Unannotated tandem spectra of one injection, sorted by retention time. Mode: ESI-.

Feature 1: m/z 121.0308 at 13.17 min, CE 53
50.3625;0.529|54.2639;0.586|61.9885;0.710|80.3792;0.621|88.3368;0.645|94.0304;1.000|105.3409;0.622|110.8813;0.657

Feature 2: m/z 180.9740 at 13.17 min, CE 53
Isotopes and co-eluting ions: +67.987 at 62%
52.5007;0.717|54.8020;0.709|65.1755;0.917|65.6055;0.713|68.4232;0.778|84.5888;0.798|87.4812;0.874|93.7583;0.855|99.8629;1.000|125.2009;0.894

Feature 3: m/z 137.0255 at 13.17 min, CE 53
53.7914;0.203|59.2844;0.165|72.6150;0.183|91.7595;0.195|93.0353;1.000|100.3946;0.241|117.3437;0.220

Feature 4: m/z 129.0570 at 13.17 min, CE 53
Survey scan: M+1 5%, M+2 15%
85.0665;1.000|87.0251;0.362|87.0571;0.453|99.9081;0.285

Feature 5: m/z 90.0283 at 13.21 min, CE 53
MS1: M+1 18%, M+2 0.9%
54.3542;0.031|60.0964;0.034|87.3723;0.039|90.0285;1.000

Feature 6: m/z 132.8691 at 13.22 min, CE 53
69.3083;0.106|76.8111;0.101|132.8692;1.000

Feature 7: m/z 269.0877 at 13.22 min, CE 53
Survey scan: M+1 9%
59.5135;0.416|61.2284;0.382|64.8916;0.515|73.3602;0.437|89.0250;1.000|133.5796;0.458|155.6392;0.570|236.0490;0.508

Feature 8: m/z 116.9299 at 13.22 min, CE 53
52.0192;0.312|71.0503;0.579|99.9268;1.000|116.9302;0.775

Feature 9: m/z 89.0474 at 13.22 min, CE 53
71.0140;1.000|87.0093;0.896

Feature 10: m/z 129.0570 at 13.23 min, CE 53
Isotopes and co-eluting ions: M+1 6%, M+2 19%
59.0444;0.529|85.0664;1.000|91.9750;0.468|110.8431;0.492|125.0182;0.536|126.9131;0.505

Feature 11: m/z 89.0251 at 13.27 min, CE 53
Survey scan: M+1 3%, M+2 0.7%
71.0141;0.030|87.0094;0.016|89.0251;1.000

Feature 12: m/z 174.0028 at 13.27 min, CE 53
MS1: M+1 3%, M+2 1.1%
61.9883;1.000|62.3173;0.030|85.8186;0.027|89.0253;0.047|105.2321;0.031|121.6195;0.028|123.7361;0.031|131.0842;0.058|136.3607;0.028|139.6266;0.030

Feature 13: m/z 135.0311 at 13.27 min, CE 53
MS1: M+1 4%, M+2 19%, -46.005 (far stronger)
72.9934;0.282|75.0090;1.000|135.0311;0.419

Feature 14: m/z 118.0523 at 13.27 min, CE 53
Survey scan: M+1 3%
72.0091;0.319|74.0249;1.000|83.9082;0.274|91.9743;0.289|118.0526;0.398

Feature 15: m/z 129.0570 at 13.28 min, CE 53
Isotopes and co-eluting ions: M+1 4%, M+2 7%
50.0211;0.478|85.0662;1.000|85.9606;0.547|97.0443;0.687

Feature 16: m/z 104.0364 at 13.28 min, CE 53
61.6870;0.806|63.3581;0.646|72.0091;0.801|72.9991;0.755|74.0251;1.000|88.6654;0.669|97.4424;0.880

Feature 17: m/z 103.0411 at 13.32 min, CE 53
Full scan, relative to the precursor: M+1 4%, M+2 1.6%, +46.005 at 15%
57.0343;0.881|59.0137;1.000|73.0295;0.538|103.0412;0.758

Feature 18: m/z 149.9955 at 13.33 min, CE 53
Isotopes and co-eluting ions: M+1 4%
50.3241;0.689|50.6057;0.748|83.7269;0.842|94.8643;0.935|111.6383;0.924|123.3982;1.000

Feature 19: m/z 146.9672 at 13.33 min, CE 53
58.9599;0.061|61.9883;1.000|87.9264;0.084|120.0107;0.079|133.1443;0.068

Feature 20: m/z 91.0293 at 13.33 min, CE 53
50.6109;0.243|51.7862;0.202|61.8493;0.202|66.0468;0.253|91.0297;1.000

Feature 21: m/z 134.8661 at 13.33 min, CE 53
59.0193;0.095|75.0090;0.687|89.0251;0.137|91.9756;0.135|134.8667;1.000

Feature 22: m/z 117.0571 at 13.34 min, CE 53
53.8931;0.297|71.0504;0.459|73.0298;0.361|91.9762;0.521|99.9271;1.000|117.0571;0.481

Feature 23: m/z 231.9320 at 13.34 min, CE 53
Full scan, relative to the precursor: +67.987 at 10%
58.1468;0.736|58.4634;0.692|74.9481;1.000|76.0403;0.758|80.5835;0.937|83.3683;0.771|110.5548;0.973|118.5439;0.971|217.4545;0.952

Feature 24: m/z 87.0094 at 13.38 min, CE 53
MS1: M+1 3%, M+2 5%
66.4116;0.184|68.6046;0.194|71.0012;0.205|87.0095;1.000

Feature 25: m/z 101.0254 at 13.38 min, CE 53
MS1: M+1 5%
59.0136;0.520|71.0140;0.625|73.0297;1.000|86.0939;0.385|101.0255;0.672

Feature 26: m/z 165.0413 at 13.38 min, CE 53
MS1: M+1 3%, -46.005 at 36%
61.7457;0.225|75.0090;1.000|81.3294;0.296|115.3423;0.292|149.5872;0.328|165.0412;0.327

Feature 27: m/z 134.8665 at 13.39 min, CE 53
70.9086;0.106|72.9934;0.151|75.0090;0.781|134.8666;1.000

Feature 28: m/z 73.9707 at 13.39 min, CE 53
73.9707;1.000

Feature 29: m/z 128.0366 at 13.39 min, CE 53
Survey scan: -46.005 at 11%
55.3698;0.406|55.4382;0.380|59.8565;0.399|73.7433;0.469|91.9761;1.000|95.5736;0.458|101.3510;0.578|116.8874;0.507|128.0371;0.795

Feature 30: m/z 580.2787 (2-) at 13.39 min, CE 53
91.9739;1.000|109.6628;0.390|184.8718;0.413|199.6161;0.326|203.8530;0.386|231.1624;0.344|315.7987;0.345|477.8367;0.371|496.0228;0.399|580.2842;0.912

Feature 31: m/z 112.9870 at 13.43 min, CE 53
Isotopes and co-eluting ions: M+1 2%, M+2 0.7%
60.0793;0.169|68.9958;1.000|78.1042;0.170|83.1112;0.165

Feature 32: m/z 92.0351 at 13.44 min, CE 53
50.0712;0.101|52.6442;0.091|56.8790;0.093|59.4630;0.111|81.0482;0.111|92.0353;1.000

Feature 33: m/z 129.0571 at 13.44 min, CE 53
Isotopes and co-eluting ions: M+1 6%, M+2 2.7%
59.0784;0.605|84.8921;0.537|84.9438;1.000|120.9345;0.583

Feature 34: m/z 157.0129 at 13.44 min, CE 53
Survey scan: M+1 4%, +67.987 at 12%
52.8830;0.088|60.0095;0.094|67.1717;0.083|77.6620;0.088|89.0251;1.000|91.9768;0.352|111.7990;0.115|131.5673;0.092|134.3212;0.116|135.3627;0.113

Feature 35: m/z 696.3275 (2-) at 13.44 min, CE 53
136.5284;0.379|159.9201;0.433|233.5434;0.469|236.9711;0.430|278.5466;0.422|696.3247;1.000|770.4091;0.529|964.8478;0.554

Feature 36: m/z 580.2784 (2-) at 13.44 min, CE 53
88.0411;0.809|91.9769;1.000|144.8917;0.587|170.8501;0.503|219.2026;0.596|227.2364;0.629|580.2808;0.872|619.1518;0.667|718.5411;0.547|848.4408;0.604

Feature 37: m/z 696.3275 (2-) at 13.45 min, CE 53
125.0833;0.415|136.1477;0.385|157.0654;0.405|163.8602;0.427|247.3543;0.395|254.4350;0.423|696.3289;1.000|763.4175;0.473|1116.0175;0.492|1376.3608;0.535

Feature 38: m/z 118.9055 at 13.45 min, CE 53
59.0139;1.000|89.8113;0.829|112.2114;0.943

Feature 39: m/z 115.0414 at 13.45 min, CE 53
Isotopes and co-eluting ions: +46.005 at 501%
54.5905;0.653|56.5221;0.737|65.9205;0.685|91.9760;1.000|93.8706;0.746

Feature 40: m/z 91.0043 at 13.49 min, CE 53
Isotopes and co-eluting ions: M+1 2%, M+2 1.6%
55.6453;0.851|63.3688;0.863|64.8386;0.751|65.3674;1.000|81.3851;0.752|88.1908;0.890

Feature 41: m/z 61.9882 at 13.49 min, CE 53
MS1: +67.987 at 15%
61.9883;1.000

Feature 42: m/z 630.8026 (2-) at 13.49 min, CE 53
91.9725;0.532|91.9780;0.330|130.4482;0.188|172.6502;0.194|296.6595;0.181|348.4857;0.177|354.4958;0.203|406.4012;0.183|508.7090;0.187|630.8032;1.000

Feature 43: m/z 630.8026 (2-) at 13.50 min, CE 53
88.0412;0.758|91.9734;0.460|96.0103;0.934|130.0634;0.981|630.8068;1.000|634.5266;0.543|940.3552;0.587

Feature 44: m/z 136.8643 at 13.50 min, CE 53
51.4384;0.204|59.2980;0.243|78.7893;0.213|82.6800;0.212|86.4651;0.227|93.0354;1.000|114.5692;0.235|136.8641;0.866

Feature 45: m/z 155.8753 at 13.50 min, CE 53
57.9755;1.000|58.1513;0.123|65.3000;0.157|118.1587;0.151|130.5541;0.141|155.8753;0.324

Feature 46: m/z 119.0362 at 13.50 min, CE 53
51.0996;0.681|52.0671;0.723|66.3941;0.673|71.5322;0.749|78.2097;0.841|119.0362;1.000

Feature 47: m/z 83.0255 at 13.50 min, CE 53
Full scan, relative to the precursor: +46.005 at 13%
53.3804;0.367|63.8426;0.407|64.3829;0.450|83.0255;1.000

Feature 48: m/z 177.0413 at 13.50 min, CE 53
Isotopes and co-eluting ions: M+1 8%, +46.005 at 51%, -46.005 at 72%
52.7833;0.790|57.7484;0.829|62.4937;0.735|63.1706;0.789|63.3869;0.806|69.9887;1.000|74.6919;0.813|74.9185;0.779|80.8755;0.799

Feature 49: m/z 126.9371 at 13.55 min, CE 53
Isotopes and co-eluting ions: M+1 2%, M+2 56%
82.9465;1.000|107.6559;0.597

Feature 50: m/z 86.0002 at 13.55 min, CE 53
51.1883;0.278|61.1747;0.342|86.0001;1.000

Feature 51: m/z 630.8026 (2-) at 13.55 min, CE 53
88.0412;0.522|96.0100;1.000|130.0635;0.860|219.2534;0.529|312.7013;0.499|320.4907;0.484|348.6270;0.476|350.8907;0.471|399.4379;0.504|1068.6398;0.532

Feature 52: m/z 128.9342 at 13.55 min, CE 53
73.9232;0.794|74.9500;0.838|76.8726;0.857|85.0334;0.877|100.9217;0.837|107.0709;0.969|108.8427;0.801|108.9332;0.812|120.8426;1.000|122.1291;0.818

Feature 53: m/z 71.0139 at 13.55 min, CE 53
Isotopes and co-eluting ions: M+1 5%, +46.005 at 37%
50.2564;0.367|71.0139;1.000

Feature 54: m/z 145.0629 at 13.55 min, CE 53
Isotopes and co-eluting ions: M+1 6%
57.0644;0.604|57.3473;0.668|65.7922;0.808|71.6262;0.777|101.9587;0.802|121.0367;0.783|128.8013;1.000

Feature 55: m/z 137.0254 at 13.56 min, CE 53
66.0743;0.109|93.0353;1.000|94.8975;0.129

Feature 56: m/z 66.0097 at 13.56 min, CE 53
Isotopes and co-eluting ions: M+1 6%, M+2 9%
50.8280;0.057|62.1194;0.090|66.0097;1.000

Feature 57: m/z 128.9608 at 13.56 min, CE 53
64.9950;0.485|84.9437;1.000|85.9475;0.563|88.1186;0.530|94.9678;0.566|105.0564;0.500

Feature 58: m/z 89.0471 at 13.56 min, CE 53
71.0141;1.000|72.9935;0.186|87.0096;0.601

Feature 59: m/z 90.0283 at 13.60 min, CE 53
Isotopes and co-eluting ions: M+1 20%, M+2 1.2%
50.8923;0.031|57.3252;0.039|59.7047;0.037|60.4954;0.040|71.6010;0.036|72.0170;0.039|75.1323;0.039|79.6967;0.042|90.0284;1.000

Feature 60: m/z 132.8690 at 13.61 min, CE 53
54.7435;0.099|64.2318;0.101|84.3392;0.107|91.9761;0.124|132.8690;1.000

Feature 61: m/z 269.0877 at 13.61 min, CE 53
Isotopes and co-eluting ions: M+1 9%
78.9608;0.334|89.0251;1.000|91.9725;0.796|157.0487;0.375|232.1698;0.404

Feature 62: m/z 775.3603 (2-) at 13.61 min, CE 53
145.2139;0.365|173.8896;0.314|249.1391;0.406|274.7794;0.372|274.8126;0.415|301.3066;0.498|316.8491;0.490|429.4585;0.448|734.4987;0.491|775.3633;1.000

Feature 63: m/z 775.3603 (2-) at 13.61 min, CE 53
179.1229;0.631|215.3806;0.608|227.0326;0.593|257.2090;0.744|372.1102;0.872|538.4871;0.793|560.2488;0.847|733.8209;0.901|922.7958;1.000

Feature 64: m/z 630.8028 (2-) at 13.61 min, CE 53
90.3840;0.657|153.1827;0.709|512.3812;0.850|703.5319;0.802|829.9437;1.000|868.3072;0.988|1051.0596;0.849

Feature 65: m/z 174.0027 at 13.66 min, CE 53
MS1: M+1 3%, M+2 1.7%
52.0523;0.042|58.9468;0.044|61.9883;1.000|70.0743;0.044|91.9768;0.056|96.8692;0.056|165.1928;0.058

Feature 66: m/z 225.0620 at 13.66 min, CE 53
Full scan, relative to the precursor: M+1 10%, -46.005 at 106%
79.0906;0.859|104.9637;0.969|123.8937;0.955|176.9607;0.982|208.7966;1.000

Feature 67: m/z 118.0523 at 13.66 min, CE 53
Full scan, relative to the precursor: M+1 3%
50.2095;0.178|50.9505;0.173|72.0092;0.406|74.0250;1.000|76.5386;0.231|84.2854;0.197

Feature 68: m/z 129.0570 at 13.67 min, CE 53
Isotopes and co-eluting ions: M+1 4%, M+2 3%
63.8739;0.475|65.2922;0.460|66.1910;0.462|79.0909;0.576|85.0665;1.000|85.2895;0.474|96.8207;0.560|102.4547;0.635|103.6960;0.542|106.5793;0.503

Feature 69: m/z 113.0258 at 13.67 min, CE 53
51.7710;0.173|52.2935;0.175|54.5910;0.170|68.9958;1.000|85.8088;0.197|105.5792;0.196|113.0259;0.258

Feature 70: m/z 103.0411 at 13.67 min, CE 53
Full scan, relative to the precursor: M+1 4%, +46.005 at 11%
74.0252;0.456|82.4944;0.325|91.9771;1.000

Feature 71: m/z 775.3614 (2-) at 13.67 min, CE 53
132.8475;0.574|135.1019;0.729|156.5154;0.621|157.7882;0.718|195.0346;0.940|217.6703;0.805|355.6651;0.817|388.2722;1.000|402.0602;0.959

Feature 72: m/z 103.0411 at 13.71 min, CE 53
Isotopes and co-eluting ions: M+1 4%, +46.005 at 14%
57.0344;0.592|59.0137;0.922|73.0298;0.412|103.0412;1.000

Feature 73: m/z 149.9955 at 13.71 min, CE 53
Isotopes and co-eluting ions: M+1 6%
51.7734;0.638|93.8045;0.867|149.9962;1.000

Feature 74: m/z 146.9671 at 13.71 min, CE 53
61.9883;1.000|85.0303;0.063|85.9290;0.054|89.0253;0.094|127.9260;0.059

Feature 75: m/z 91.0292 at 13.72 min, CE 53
75.0108;0.240|77.9923;0.263|91.0296;1.000

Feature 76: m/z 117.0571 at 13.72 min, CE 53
71.0504;0.433|73.0296;0.652|76.0963;0.361|91.9746;0.556|99.9268;1.000|117.0569;0.499

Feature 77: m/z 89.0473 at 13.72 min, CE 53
71.0141;1.000|87.0092;0.539

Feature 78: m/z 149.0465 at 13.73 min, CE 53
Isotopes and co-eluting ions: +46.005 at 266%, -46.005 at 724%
53.1144;0.442|65.0231;0.464|75.6414;0.455|89.0253;1.000|116.5398;0.443

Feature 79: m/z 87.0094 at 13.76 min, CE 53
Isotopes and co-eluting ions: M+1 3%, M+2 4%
57.2814;0.207|63.1485;0.202|87.0094;1.000

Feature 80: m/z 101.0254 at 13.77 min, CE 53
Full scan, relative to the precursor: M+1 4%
59.0136;0.582|73.0297;1.000|82.8898;0.474|101.0255;0.776

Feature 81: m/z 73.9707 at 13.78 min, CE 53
51.4400;0.851|51.4424;0.868|53.0826;0.875|57.8910;0.843|58.8152;0.865|60.3609;1.000|69.4944;0.841|71.1613;1.000|71.3833;0.837|71.7480;0.984

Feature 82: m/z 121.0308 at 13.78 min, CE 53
52.4027;0.217|77.5758;0.233|86.5601;0.231|91.1647;0.229|118.6306;0.270|121.0310;1.000

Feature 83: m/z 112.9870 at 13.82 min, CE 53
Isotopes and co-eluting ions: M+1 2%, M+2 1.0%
68.9958;1.000|81.1111;0.260|85.0299;0.351|95.6160;0.230|99.7586;0.244

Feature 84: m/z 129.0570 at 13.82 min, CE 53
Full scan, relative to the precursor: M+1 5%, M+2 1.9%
55.3135;0.848|80.3833;0.821|85.1920;1.000|122.5162;0.919

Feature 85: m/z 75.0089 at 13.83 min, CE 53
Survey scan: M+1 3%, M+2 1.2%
56.0174;0.087|67.8608;0.083|75.0090;1.000

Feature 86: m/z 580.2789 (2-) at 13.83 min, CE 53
102.6655;0.637|176.6459;0.661|298.0949;0.616|393.2084;0.700|907.6224;0.711|912.0686;1.000|918.1870;0.746

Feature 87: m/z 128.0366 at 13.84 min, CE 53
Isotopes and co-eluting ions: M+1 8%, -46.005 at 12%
63.9695;0.479|71.7656;0.562|82.4859;0.552|128.0364;1.000

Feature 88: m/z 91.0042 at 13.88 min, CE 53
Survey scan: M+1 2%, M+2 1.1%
50.1747;0.885|61.6119;1.000|64.4020;0.930

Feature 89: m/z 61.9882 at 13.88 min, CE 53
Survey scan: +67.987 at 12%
61.9883;1.000

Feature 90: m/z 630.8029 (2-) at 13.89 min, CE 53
138.5896;0.739|189.2160;0.789|237.0616;0.864|342.6295;0.935|355.7544;0.827|404.1569;0.769|448.5597;0.761|511.9106;0.820|630.8073;1.000

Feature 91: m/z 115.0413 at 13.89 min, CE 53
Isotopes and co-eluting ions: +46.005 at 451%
55.1275;0.743|73.2338;0.844|75.8711;1.000|88.6283;0.817|95.4405;0.887

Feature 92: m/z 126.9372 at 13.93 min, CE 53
53.2944;0.529|55.1763;0.538|58.8552;0.605|62.2004;0.559|65.5576;0.544|82.9466;1.000

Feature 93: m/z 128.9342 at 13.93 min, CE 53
65.0253;0.832|86.3216;0.800|91.9751;1.000|113.5085;0.968

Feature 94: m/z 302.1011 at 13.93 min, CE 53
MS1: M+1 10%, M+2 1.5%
78.9594;1.000|80.9638;0.478|170.0152;0.183|184.0928;0.167|244.0840;0.595|257.7664;0.170

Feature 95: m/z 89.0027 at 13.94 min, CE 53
71.0140;1.000|87.0093;0.525

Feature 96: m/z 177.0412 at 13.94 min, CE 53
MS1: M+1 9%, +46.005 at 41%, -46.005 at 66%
50.6446;0.809|53.3734;0.739|56.7069;0.915|71.5671;0.908|128.8311;1.000

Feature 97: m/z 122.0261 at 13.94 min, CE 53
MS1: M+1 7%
88.0071;0.509|91.9731;1.000|94.0307;0.818|122.0264;0.814

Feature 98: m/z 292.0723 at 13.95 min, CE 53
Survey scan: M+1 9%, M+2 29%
78.9594;1.000|91.9770;0.500|94.0125;0.322|140.0865;0.310|215.9567;0.329

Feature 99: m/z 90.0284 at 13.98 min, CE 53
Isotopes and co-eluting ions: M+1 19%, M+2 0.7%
67.9070;0.045|87.5114;0.040|90.0284;1.000

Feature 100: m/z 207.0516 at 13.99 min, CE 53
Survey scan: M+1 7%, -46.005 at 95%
58.4224;0.788|62.1921;0.722|68.9305;0.869|89.5471;0.723|90.8078;0.863|92.2982;0.814|117.4808;0.875|118.8707;0.792|131.6519;0.856|182.2993;1.000

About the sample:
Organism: Rattus norvegicus
Acquired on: Thermo Q Exactive Orbitrap
Run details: dose: 15 mg/kg/day; treatment: fluoxetine; time: 3 weeks treatment; material: serum; health: chronic social isolation (depression model); chromatography: HILIC; SeQuant ZIC-HILIC (150 x 2.1mm,5um)
Title: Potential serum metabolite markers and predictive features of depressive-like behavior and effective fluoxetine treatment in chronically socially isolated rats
